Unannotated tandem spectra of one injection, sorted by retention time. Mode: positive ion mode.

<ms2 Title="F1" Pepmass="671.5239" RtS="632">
<mz>117.958 135.088 153.126 162.997 163.148 173.077 216.914 269.199 285.078 289.296 292.254 349.244 388.083 394.127 429.320 451.018 501.089 559.507 560.502 589.502 591.365 597.570 604.973 605.051 606.552 624.014 638.390 650.565 653.479 667.535 669.329 669.427 669.521 669.558 669.934 671.523</mz>
<intensity>119 122 89 100 74 109 110 139 119 151 103 119 107 103 76 82 106 91 97 95 95 139 133 68 63 67 89 76 110 62 130 131 59 110 237 999</intensity>
</ms2>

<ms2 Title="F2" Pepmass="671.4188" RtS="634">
<mz>163.033 174.065 184.883 231.115 242.968 265.194 285.244 303.996 383.180 386.331 411.296 471.001 502.288 503.389 503.496 533.002 541.417 588.850 600.480 623.922 630.466 667.566 668.455 669.321 669.425 669.469 669.563 671.417</mz>
<intensity>86 70 62 86 30 80 73 37 88 60 64 62 54 60 47 42 40 74 74 54 50 56 58 65 119 38 57 999</intensity>
</ms2>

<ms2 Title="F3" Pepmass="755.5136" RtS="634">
<mz>111.117 157.123 170.027 198.976 210.850 216.983 287.191 343.160 360.389 364.006 409.021 437.218 462.449 464.980 511.284 521.307 535.452 538.502 559.507 621.534 633.396 639.546 646.686 655.403 686.460 697.411 707.438 733.997 751.414 752.490 752.542 753.048 753.305 753.468 753.552 755.506</mz>
<intensity>119 112 112 290 102 151 91 134 87 97 151 200 94 97 111 151 126 128 111 141 97 144 149 92 104 119 138 186 121 149 213 112 121 212 143 999</intensity>
</ms2>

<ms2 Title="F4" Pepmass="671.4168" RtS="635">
<mz>147.116 154.054 164.083 168.975 173.095 179.172 246.120 327.223 339.140 343.296 394.928 418.258 445.223 501.298 505.267 542.425 549.130 585.315 587.957 591.371 626.551 629.453 630.427 630.467 633.572 634.492 667.518 667.966 668.586 669.549 671.426</mz>
<intensity>77 78 67 72 55 43 107 49 31 55 59 94 59 67 102 49 60 35 36 53 40 57 80 79 102 77 75 45 74 176 999</intensity>
</ms2>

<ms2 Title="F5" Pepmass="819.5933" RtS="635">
<mz>165.125 173.093 178.989 252.104 306.005 318.992 319.029 320.973 429.083 457.141 481.256 509.245 524.288 548.510 633.376 670.395 671.423 680.950 681.484 682.400 685.433 695.419 705.437 705.490 706.553 707.459 708.470 751.439 754.957 773.439 774.524 786.506 816.593 817.561 817.775 819.592</mz>
<intensity>83 87 53 69 61 54 60 54 76 95 85 80 65 60 69 43 42 61 41 58 149 49 123 78 50 177 159 52 43 51 43 54 96 76 62 999</intensity>
</ms2>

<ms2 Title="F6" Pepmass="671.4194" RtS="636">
<mz>174.009 222.025 229.046 303.188 331.140 415.205 436.097 456.346 471.236 506.322 511.395 539.465 575.502 601.055 605.513 611.431 617.332 623.019 630.985 646.927 657.536 667.497 669.099 669.335 669.589 671.417</mz>
<intensity>105 93 80 33 55 62 52 50 38 48 51 45 51 59 47 30 44 34 27 39 46 48 131 57 41 999</intensity>
</ms2>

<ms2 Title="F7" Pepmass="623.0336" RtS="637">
<mz>99.993 125.987 147.998 189.983 225.966 227.955 229.920 239.094 266.001 274.926 287.945 290.932 292.007 308.290 331.948 333.947 351.970 356.132 393.973 395.960 396.974 411.982 413.980 415.967 455.991 475.993 477.991 482.238 540.008 541.015 558.023 562.975 620.449 620.576 621.406 623.034</mz>
<intensity>82 89 73 113 96 76 95 79 78 62 68 64 68 68 146 67 87 71 213 94 81 74 101 85 238 169 667 69 962 192 316 81 68 66 171 999</intensity>
</ms2>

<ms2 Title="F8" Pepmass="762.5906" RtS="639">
<mz>101.069 174.007 195.010 207.141 208.134 216.135 229.070 242.986 262.163 274.171 329.257 336.225 362.209 382.219 390.255 426.203 429.332 432.246 448.298 460.993 467.219 495.345 501.257 548.400 594.307 594.368 605.467 606.470 628.987 650.320 650.461 651.461 661.436 759.065 760.603 762.584</mz>
<intensity>144 125 90 78 105 106 74 72 93 80 85 126 97 74 108 80 72 71 79 127 68 164 100 95 114 72 122 77 82 100 231 82 84 82 73 999</intensity>
</ms2>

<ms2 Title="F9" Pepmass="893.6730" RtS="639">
<mz>198.984 232.056 256.102 271.081 277.144 297.145 298.898 311.113 315.089 354.978 423.132 427.166 450.205 460.932 511.151 579.000 614.484 617.018 648.441 723.487 726.406 728.538 731.503 755.528 756.524 758.506 766.963 815.933 823.754 825.681 829.638 830.614 853.601 860.432 891.329 893.663</mz>
<intensity>44 49 52 51 40 62 55 40 43 48 55 39 21 39 43 55 27 30 44 49 25 29 66 38 40 27 24 30 37 52 31 38 36 33 57 999</intensity>
</ms2>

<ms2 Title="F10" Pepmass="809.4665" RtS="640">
<mz>95.063 186.026 210.056 262.036 292.147 296.013 304.970 314.271 379.096 407.186 418.129 428.773 440.339 521.505 556.428 559.495 577.474 620.971 623.524 640.453 648.019 659.980 671.007 673.436 677.932 689.840 703.466 739.439 742.512 750.732 753.462 754.504 758.503 766.428 806.536 809.474</mz>
<intensity>101 80 132 60 61 45 54 44 44 70 73 65 48 50 53 46 70 53 69 75 42 52 42 78 67 47 66 52 69 48 44 56 89 59 48 999</intensity>
</ms2>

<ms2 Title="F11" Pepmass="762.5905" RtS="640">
<mz>147.115 197.014 217.120 226.957 229.075 234.153 254.983 325.142 355.206 361.152 420.256 441.219 446.244 449.330 492.338 493.338 494.362 504.407 538.331 566.513 587.519 606.474 606.523 607.432 607.475 609.356 623.398 625.021 679.183 687.140 720.495 723.045 758.654 759.611 761.081 762.588</mz>
<intensity>118 105 88 101 88 97 79 118 132 79 87 87 96 136 119 84 111 90 172 83 89 117 138 125 122 79 100 92 79 125 100 80 77 117 92 999</intensity>
</ms2>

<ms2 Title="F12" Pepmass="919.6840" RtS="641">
<mz>115.111 177.030 194.121 221.083 246.232 247.087 263.094 293.107 293.175 299.922 307.246 311.069 367.171 372.136 448.201 448.390 466.977 504.247 518.985 533.319 577.513 613.001 691.029 714.475 746.533 749.277 753.510 754.495 787.477 851.342 898.992 916.241 916.945 917.392 917.836 919.684</mz>
<intensity>21 24 26 17 29 25 24 24 29 19 27 18 39 26 35 18 16 27 17 17 28 22 16 15 20 16 16 17 21 15 20 15 21 16 18 999</intensity>
</ms2>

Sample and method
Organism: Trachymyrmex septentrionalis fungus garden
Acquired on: maXis
Preparation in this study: Fungus gardens extracted with dichloromethane:methanol 2:1; UltiMate 3000 UPLC, Kinetex C18 1.7 um 50x2.1 mm column, maXis Q-TOF, ESI positive.
This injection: method: reverse phase C18, ESI positive, maXis Q-TOF; latitude and longitude as deposited: 34.58 N, 78.45 W; extract: dichloromethane-methanol 2:1; material: fungus garden
Study: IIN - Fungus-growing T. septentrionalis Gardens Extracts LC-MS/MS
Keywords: Trachymyrmex septentrionalis, Fungus-growing ants
